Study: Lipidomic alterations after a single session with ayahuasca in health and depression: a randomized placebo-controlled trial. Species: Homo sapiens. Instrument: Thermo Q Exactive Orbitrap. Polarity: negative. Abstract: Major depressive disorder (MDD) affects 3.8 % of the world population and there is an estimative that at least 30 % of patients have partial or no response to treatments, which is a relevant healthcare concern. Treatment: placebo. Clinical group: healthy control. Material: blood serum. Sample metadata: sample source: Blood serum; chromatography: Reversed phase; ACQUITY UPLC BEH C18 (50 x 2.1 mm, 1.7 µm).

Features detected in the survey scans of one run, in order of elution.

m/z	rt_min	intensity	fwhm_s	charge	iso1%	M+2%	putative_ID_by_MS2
348.9024	0.14	1.2e6	7	-	-	-
252.9147	0.14	7.2e5	6	-	-	-
426.8794	0.14	5.2e5	8	1	25	29
147.0298	0.15	5.7e5	21	-	-	-	C5H7O5-
141.0169	0.25	3.0e6	5	-	-	-
123.9020	0.25	6.5e5	33	-	-	-
194.9058	0.27	1.5e6	16	-	-	-
137.0275	0.27	5.5e5	129	-	-	-
116.9286	0.27	4.9e5	14	-	-	-
272.8833	0.29	4.6e5	20	-	-	-
442.8664	0.31	1.9e6	18	1	26	-
328.9588	0.34	9.1e5	25	-	-	-
424.8560	0.34	6.5e5	19	1	26	-
330.9557	0.35	4.4e5	24	1	12	-
346.8785	0.36	2.1e6	21	-	-	-
348.8754	0.36	9.6e5	22	-	-	-
412.8738	0.36	9.1e5	18	1	21	44
235.9534	0.43	2.9e6	22	-	-	-
314.9282	0.44	1.3e6	191	-	-	-
295.9202	0.45	6.1e5	17	-	-	-
315.9273	0.47	7.8e5	21	-	-	-
313.9309	0.50	6.9e6	19	-	-	-
391.9081	0.50	2.6e6	16	1	25	-
373.8974	0.50	6.4e5	17	-	-	-
469.8852	0.52	8.1e5	14	1	26	20
434.8612	0.56	4.7e5	32	-	-	-
278.0005	0.56	4.3e5	20	-	-	-
355.9778	0.57	6.7e5	18	-	-	-
380.0325	0.60	6.6e5	18	-	-	-
468.2815	0.65	1.8e6	10	1	24	7
196.9960	0.74	2.9e6	3	-	-	-
195.9997	0.74	1.5e6	3	-	-	-
171.9810	0.74	1.3e6	4	-	-	-
178.9631	0.75	7.0e5	5	-	-	-
139.0071	0.75	6.0e5	4	-	-	-
200.9450	0.76	1.3e6	5	-	-	-
282.9481	0.76	5.6e5	5	-	-	-
127.0012	0.78	1.7e6	7	-	-	-
141.0215	0.81	4.5e5	36	-	-	-
143.0210	0.82	6.1e5	93	-	-	-
387.0260	0.82	6.0e5	31	-	-	-
142.0201	0.85	3.0e6	12	1	2	-
141.0111	0.85	4.5e5	9	-	-	-
223.0199	0.86	3.0e6	51	-	-	-
116.9725	0.87	4.7e5	140	-	-	-
293.1758	0.88	2.9e6	4	1	18	-
119.9470	0.90	1.3e6	60	-	-	-
127.0012	0.91	1.9e6	12	1	4	-
396.9305	0.91	5.8e5	61	1	19	-
141.0531	0.91	5.4e5	57	-	-	-
141.0113	0.92	4.9e5	16	-	-	-
336.9639	0.92	4.5e5	41	-	-	-
254.9610	0.93	2.0e6	139	-	-	-
305.0232	0.94	1.8e6	35	-	-	-
435.2022	1.03	1.3e7	5	1	25	4	C23H31O8-
411.1577	1.03	2.8e6	5	1	24	33
438.1767	1.03	1.9e6	5	1	26	5
421.1868	1.04	4.9e5	5	1	20	-
127.0012	1.07	1.8e6	10	-	-	-
141.0113	1.07	4.9e5	19	1	16	-
477.2128	1.08	2.8e6	5	1	27	6
141.0226	1.09	5.3e5	114	-	-	-
793.3807	1.13	7.2e5	5	1	56	13
719.3437	1.26	4.8e5	5	1	51	17
127.0015	1.31	1.3e6	6	-	-	-
127.0012	1.35	1.7e6	13	-	-	-
339.1996	1.37	6.4e5	11	1	25	10
473.2178	1.39	7.7e5	7	1	30	-
156.9907	1.40	4.8e6	21	-	-	-
448.1741	1.55	1.5e6	4	1	22	4
445.1994	1.55	9.6e5	4	1	25	-
421.1551	1.55	7.9e5	4	1	18	36
233.1033	1.57	7.4e5	5	-	-	-
142.0201	1.67	2.1e6	19	-	-	-
127.0012	1.68	1.5e6	12	-	-	-
142.0201	1.88	2.8e6	3	1	1	-
387.0260	1.91	5.0e5	6	1	10	-
121.9440	1.91	4.8e5	162	-	-	-
141.0112	1.91	4.5e5	14	-	-	-
142.0201	1.92	2.8e6	11	-	-	-
127.0013	1.92	1.8e6	16	-	-	-
146.9659	1.93	2.3e7	286	-	-	-
119.9470	1.95	1.3e6	25	-	-	-
143.1076	2.05	1.5e6	73	-	-	-	C8H15O2-
142.0201	2.12	2.0e6	32	-	-	-
127.0013	2.16	1.3e6	9	-	-	-
374.8944	2.19	7.2e5	190	-	-	-
119.9470	2.22	1.1e6	13	-	-	-
127.0013	2.34	1.3e6	38	-	-	-
119.9470	2.40	1.1e6	24	-	-	-
119.9470	2.72	1.3e6	343	-	-	-
142.0201	2.94	1.8e6	29	-	-	-
370.8685	2.94	8.1e5	148	-	-	-
361.1870	3.15	2.8e6	5	1	20	6
301.1659	3.15	2.7e6	6	1	11	6
167.9316	3.24	4.0e6	288	-	-	-
209.9689	3.24	6.0e5	289	-	-	-
270.9260	3.38	6.0e5	71	-	-	-
217.0389	3.39	6.5e5	51	-	-	-
218.9991	3.39	4.5e5	252	-	-	-
456.9952	3.40	7.8e5	48	-	-	-
286.9119	3.41	2.2e6	209	-	-	-
374.9920	3.42	2.8e6	39	1	12	-
359.0146	3.42	1.9e6	21	1	21	-
236.9921	3.44	4.0e6	31	-	-	-
220.9958	3.44	1.5e6	228	1	9	-
187.0098	3.44	8.5e5	28	1	13	19
238.9894	3.44	6.4e5	28	-	-	-
201.0254	3.45	2.4e7	29	1	11	15
283.0285	3.45	2.3e6	27	-	-	-
254.9485	3.46	2.2e6	26	-	-	-
219.0069	3.47	7.9e5	57	1	7	-
216.9919	3.47	5.2e5	270	-	-	-
394.9811	3.47	4.3e5	23	1	26	31
202.9874	3.49	3.1e6	271	-	-	-
237.9923	3.49	6.7e5	26	1	15	9
300.0094	3.49	6.0e5	42	-	-	-
346.8784	3.49	4.7e5	156	-	-	-
217.0138	3.50	4.8e5	85	-	-	-
313.9309	3.52	2.8e6	205	-	-	-
364.8889	3.52	7.0e5	165	1	24	-
391.9081	3.58	1.0e6	171	-	-	-
288.9089	3.68	9.3e5	207	-	-	-
361.2594	3.80	8.0e5	7	1	18	-	C19H37O6-
169.9287	4.15	1.3e6	287	-	-	-
375.1846	5.17	4.4e5	7	1	31	13
389.2908	5.22	2.9e6	6	1	21	2
695.3119	5.23	1.1e6	5	1	42	11
112.9856	5.44	1.2e6	41	-	-	-
389.2909	5.45	8.1e7	6	1	24	3
365.2462	5.45	7.2e6	5	1	20	33
441.2628	5.45	6.5e6	7	1	31	37
375.2752	5.46	1.6e6	6	1	20	-
519.2788	5.46	8.4e5	7	1	33	-
353.0136	5.46	5.2e5	5	1	26	50
380.0325	5.46	4.6e5	7	1	20	-
169.9287	5.62	1.2e6	149	-	-	-
209.9689	5.94	5.4e5	156	-	-	-
167.9317	6.22	3.6e6	150	-	-	-
112.9856	6.22	8.6e5	46	-	-	-
417.3221	7.11	1.7e6	7	1	26	4	C23H45O6-
112.9856	7.45	8.9e5	63	-	-	-
417.3221	7.48	5.0e7	7	1	26	4
393.2777	7.48	4.4e6	7	1	24	30
403.3064	7.48	1.2e6	7	1	27	-
521.2369	8.07	6.5e5	50	-	-	-
546.2589	8.11	2.3e6	59	1	37	-
686.5689	8.12	5.5e5	21	-	-	-
684.5974	8.12	5.3e5	21	1	27	-
470.2793	8.17	2.2e6	83	-	-	-
761.5811	8.18	5.4e5	32	-	-	-
490.2508	8.18	5.0e5	74	-	-	-
844.6077	8.23	6.0e5	51	-	-	-
519.2398	8.24	1.4e6	86	-	-	-
468.2817	8.28	3.7e7	89	1	28	-
489.2472	8.28	1.7e6	75	-	-	-
279.2329	8.28	5.8e5	53	-	-	-
520.2411	8.28	4.9e5	84	-	-	-
491.2434	8.31	7.0e5	82	-	-	-
471.2816	8.33	6.2e5	45	1	18	-
437.2765	8.34	5.7e5	31	1	29	-
465.5745	8.40	4.3e5	14	-	-	-
443.2469	8.45	1.8e6	6	1	31	17
459.3281	8.49	5.9e5	23	-	-	-
547.3129	8.51	6.8e5	70	-	-	-
375.2935	8.51	5.0e5	27	-	-	-
311.2955	8.51	4.5e5	49	-	-	-
465.5766	8.52	4.8e5	12	1	34	-
281.2486	8.56	6.4e5	68	-	-	-
661.5258	8.58	9.6e5	40	-	-	-
469.3112	8.63	5.9e5	23	-	-	-
445.3533	8.67	1.4e6	4	1	24	-
683.5942	8.67	1.1e6	51	-	-	-
407.2824	8.68	5.4e5	30	-	-	-
465.2630	8.70	5.1e5	14	-	-	-
442.2654	8.72	6.6e6	76	-	-	-
520.2819	8.72	1.1e6	70	-	-	-
544.2864	8.72	8.7e5	64	-	-	-
853.5892	8.72	6.1e5	40	-	-	-
662.5281	8.72	4.9e5	29	-	-	-
465.5676	8.72	4.3e5	4	-	-	-
112.9856	8.73	2.0e6	65	-	-	-
389.3093	8.75	1.0e7	62	1	25	-
519.2789	8.75	3.1e6	77	-	-	-
444.2626	8.75	2.4e6	72	-	-	-
543.2847	8.75	2.3e6	65	-	-	-
465.3352	8.75	9.3e5	42	1	38	-
465.0382	8.75	5.4e5	17	-	-	-
468.3080	8.76	4.3e6	69	-	-	-
365.2661	8.78	7.1e5	44	-	-	-
465.3516	8.84	7.7e5	59	-	-	-
539.3249	8.84	7.4e5	55	-	-	-
466.3442	8.84	6.0e5	65	-	-	-
137.0274	8.85	4.8e5	6	-	-	-
543.2294	8.87	6.7e5	45	-	-	-
443.2597	8.89	9.2e6	77	-	-	-
405.2860	8.89	7.4e6	72	1	26	-
493.3385	8.89	4.7e6	104	-	-	-
592.2817	8.89	1.6e6	99	-	-	-
453.2885	8.89	1.2e6	69	1	33	-
479.3224	8.89	1.2e6	78	-	-	-
669.2958	8.89	8.9e5	60	-	-	-
690.5604	8.89	8.2e5	40	-	-	-
603.2510	8.89	7.4e5	51	1	56	-
445.2573	8.89	5.0e5	51	-	-	-
547.2957	8.90	4.3e5	35	-	-	-
689.5579	8.93	1.2e6	47	-	-	-
483.2635	8.93	8.3e5	62	-	-	-
480.3249	8.93	4.3e5	71	-	-	-
465.2798	8.94	1.3e6	48	1	35	-
602.3098	8.94	4.8e5	49	-	-	-
556.3043	8.97	1.0e6	91	-	-	-
465.2728	8.98	1.7e6	69	1	36	-
670.2973	8.98	4.5e5	37	-	-	-
507.4777	9.01	5.2e5	21	-	-	-
441.2631	9.02	2.5e7	77	-	-	-
601.3086	9.02	8.7e5	88	-	-	-
465.0441	9.02	5.3e5	12	-	-	-
465.3074	9.03	2.7e8	72	1	35	7	C23H45O9-
451.2920	9.03	1.7e7	69	1	29	-
615.3240	9.03	9.5e6	98	-	-	-
617.3230	9.03	1.8e6	96	-	-	-
494.3414	9.03	1.8e6	103	-	-	-
564.3434	9.03	7.4e5	6	-	-	-
557.3001	9.05	5.4e5	57	-	-	-
509.3590	9.05	5.2e5	21	-	-	-
465.5811	9.05	4.6e5	9	1	31	-
618.3243	9.12	6.3e5	95	-	-	-
555.3028	9.14	2.3e6	95	-	-	-
639.2642	9.14	5.0e5	64	-	-	-
465.0377	9.14	4.2e5	12	-	-	-
591.2798	9.15	3.5e6	94	-	-	-
593.2769	9.15	1.7e6	93	-	-	-
585.3311	9.18	5.1e5	59	-	-	-
616.3259	9.20	4.2e6	98	-	-	-
864.5762	9.22	4.5e5	29	-	-	-
495.3371	9.24	5.0e5	52	-	-	-
496.3127	9.27	8.1e5	112	-	-	-
594.2786	9.35	6.5e5	96	-	-	-
618.2988	9.40	3.2e6	101	-	-	-
137.0275	9.41	4.2e5	36	-	-	-
619.3001	9.48	1.5e6	96	-	-	-
670.5743	9.98	1.3e6	11	1	44	-
667.5997	9.99	3.1e6	14	1	47	10
643.5551	9.99	9.4e5	10	1	41	32
620.2976	9.99	7.1e5	86	-	-	-
137.0274	10.00	4.5e5	8	-	-	-
549.5253	10.08	4.7e5	31	-	-	-
840.5764	10.11	1.5e6	25	1	53	18
585.3298	10.11	4.7e5	8	-	-	-
510.3289	10.14	1.8e6	65	-	-	-
485.3065	10.14	5.6e5	31	-	-	-
484.3127	10.14	4.3e5	24	-	-	-
447.3335	10.15	5.1e5	19	-	-	-
511.3309	10.19	5.9e5	29	-	-	-
137.0274	10.19	4.6e5	11	-	-	-
507.3542	10.21	1.6e7	26	1	34	6	C26H51O9-
483.3098	10.21	1.5e6	31	-	-	-
377.0582	10.23	7.6e5	52	-	-	-
317.0368	10.25	1.5e6	146	-	-	-
137.0274	10.27	5.1e5	4	-	-	-
292.9459	10.30	7.4e5	38	-	-	-
353.0136	10.30	7.2e5	80	-	-	-
367.3582	10.30	6.8e5	21	1	26	-
389.0766	10.32	4.8e5	52	-	-	-
293.8912	10.36	5.8e5	35	-	-	-
310.9021	10.39	2.2e6	35	-	-	-
997.8287	10.39	9.1e5	6	1	94	-
765.2865	10.39	5.7e5	26	-	-	-
392.9052	10.39	5.0e5	30	-	-	-
232.9246	10.40	6.2e6	47	-	-	-
234.9215	10.40	7.3e5	40	-	-	-
370.8688	10.40	5.9e5	36	-	-	-
434.8614	10.42	8.2e5	40	1	33	-
288.9091	10.42	5.5e5	47	-	-	-
217.0138	10.42	5.1e5	105	-	-	-
350.8501	10.42	4.4e5	40	-	-	-
965.8511	10.43	1.5e6	6	1	63	34
615.2705	10.43	8.5e5	23	-	-	-
941.8058	10.43	6.8e5	6	1	69	-
968.8245	10.43	6.0e5	5	1	58	-
202.0295	10.43	5.0e5	10	-	-	-
233.9242	10.44	1.1e6	42	-	-	-
801.2639	10.44	6.3e5	16	-	-	-
490.8732	10.44	5.8e5	38	-	-	-
676.2926	10.44	4.3e5	31	-	-	-
236.9922	10.45	2.9e6	57	-	-	-
210.9317	10.45	8.6e5	45	-	-	-
741.2972	10.45	7.1e5	11	-	-	-
360.9767	10.45	5.1e5	40	-	-	-
523.3312	10.46	8.6e6	29	-	-	-
451.2919	10.46	8.4e6	43	1	31	8
412.8954	10.46	9.5e5	38	-	-	-
465.2732	10.46	6.8e5	55	-	-	-
228.0404	10.46	6.3e5	57	-	-	-
543.2300	10.46	5.9e5	24	-	-	-
474.8536	10.46	5.2e5	35	-	-	-
643.3555	10.46	4.7e5	19	1	63	-
172.9578	10.47	8.7e6	46	-	-	-
515.2991	10.47	5.1e6	23	-	-	-
202.9875	10.47	4.7e6	57	-	-	-
292.8916	10.47	2.4e6	39	-	-	-
444.2625	10.47	1.8e6	49	-	-	-
374.8945	10.47	1.7e6	47	1	27	-
591.5724	10.47	9.2e5	14	1	53	-
660.3461	10.47	7.9e5	13	-	-	-
687.3098	10.47	7.9e5	35	-	-	-
521.2370	10.47	7.0e5	28	-	-	-
547.3127	10.47	6.4e5	26	-	-	-
743.2949	10.47	5.4e5	12	-	-	-
465.2799	10.47	5.3e5	7	-	-	-
616.2713	10.47	4.7e5	19	1	52	-
803.2619	10.47	4.7e5	10	1	62	-
674.3493	10.47	4.6e5	27	-	-	-
538.3490	10.49	4.5e7	26	-	-	-
513.3023	10.49	1.1e7	24	-	-	-
540.3471	10.49	3.9e6	26	1	16	-
173.9574	10.49	9.0e5	42	-	-	-
675.2913	10.49	7.8e5	22	-	-	-
537.3896	10.49	6.8e5	26	-	-	-
603.2514	10.49	5.8e5	24	-	-	-
352.9484	10.49	5.6e5	43	-	-	-
520.2420	10.49	5.2e5	13	-	-	-
483.2634	10.49	5.0e5	24	-	-	-
657.3713	10.50	1.7e6	18	1	55	30
543.2847	10.50	1.4e6	41	-	-	-
270.9261	10.50	1.1e6	46	-	-	-
597.3499	10.50	8.6e5	13	1	40	-
537.3042	10.50	7.3e5	8	1	34	-
218.9992	10.50	7.2e5	92	-	-	-
390.9139	10.50	5.9e5	32	-	-	-
868.6076	10.50	5.2e5	31	1	51	-
663.6297	10.50	4.5e5	11	-	-	-
621.2077	10.50	4.5e5	28	-	-	-
768.3156	10.50	4.4e5	13	-	-	-
127.0013	10.51	2.8e6	52	-	-	-
478.3274	10.51	1.3e6	23	-	-	-
366.9934	10.51	1.1e6	42	-	-	-
572.8766	10.51	5.0e5	35	-	-	-
254.9487	10.52	2.1e6	43	-	-	-
286.9120	10.52	1.3e6	50	-	-	-
525.3296	10.52	1.2e6	23	1	32	-
143.0211	10.52	7.0e5	72	-	-	-
394.9815	10.52	4.9e5	31	-	-	-
255.9489	10.52	4.3e5	50	-	-	-
537.3469	10.53	1.1e8	26	-	-	-
540.3214	10.53	1.6e7	35	1	38	13
524.3334	10.53	3.7e6	26	-	-	-
591.3181	10.53	2.3e6	19	1	47	-
516.3016	10.53	1.7e6	23	1	36	-
519.2402	10.53	1.2e6	33	-	-	-
381.3737	10.53	7.4e5	19	-	-	-
633.3269	10.53	7.4e5	8	-	-	-
174.9547	10.53	5.9e5	47	-	-	-
441.2631	10.55	1.7e7	50	-	-	-
539.3453	10.55	1.4e7	26	-	-	-
443.2595	10.55	6.2e6	48	-	-	-
154.9473	10.55	4.7e6	50	-	-	-
477.3257	10.55	3.9e6	26	-	-	-
514.3044	10.55	3.9e6	23	-	-	-
254.9611	10.55	1.8e6	47	-	-	-
155.9469	10.55	5.3e5	33	-	-	-
561.2874	10.55	5.1e5	21	-	-	-
141.0115	10.55	4.5e5	8	-	-	-
661.3469	10.55	4.5e5	14	-	-	-
750.3043	10.55	4.3e5	22	-	-	-
352.9291	10.56	2.6e6	52	-	-	-
208.9347	10.56	2.0e6	45	-	-	-
284.9906	10.56	1.3e6	45	-	-	-
318.9954	10.56	8.1e5	48	-	-	-
232.9789	10.56	8.1e5	42	-	-	-
544.2868	10.56	6.2e5	33	-	-	-
535.3859	10.56	5.6e5	30	-	-	-
311.9017	10.56	4.9e5	41	-	-	-
611.3652	10.56	4.7e5	23	-	-	-
291.0077	10.56	4.5e5	35	-	-	-
428.9154	10.56	4.4e5	42	-	-	-
187.0098	10.57	5.8e5	50	-	-	-
276.9431	10.57	4.7e5	45	-	-	-
418.9131	10.58	6.9e5	50	-	-	-
442.2655	10.59	4.5e6	48	-	-	-
314.9279	10.59	2.2e6	45	-	-	-
396.9307	10.59	1.3e6	46	1	16	-
434.9321	10.59	9.4e5	48	-	-	-
336.9097	10.59	8.1e5	41	-	-	-
237.9926	10.59	5.5e5	36	-	-	-
621.4735	10.59	4.7e5	13	-	-	-
451.4521	10.60	6.0e5	12	-	-	-
389.3093	10.62	5.7e6	121	-	-	-
565.3781	10.62	2.3e6	30	-	-	-
664.3211	10.62	1.8e6	20	-	-	-
400.9985	10.62	9.4e5	50	-	-	-
673.3482	10.62	8.8e5	20	-	-	-
520.2816	10.62	7.5e5	49	-	-	-
356.9750	10.62	5.6e5	48	-	-	-
141.0112	10.62	5.0e5	10	-	-	-
408.8699	10.62	4.8e5	33	-	-	-
418.9676	10.62	4.6e5	47	-	-	-
217.0391	10.63	9.8e5	114	-	-	-
496.3129	10.63	4.8e5	17	-	-	-
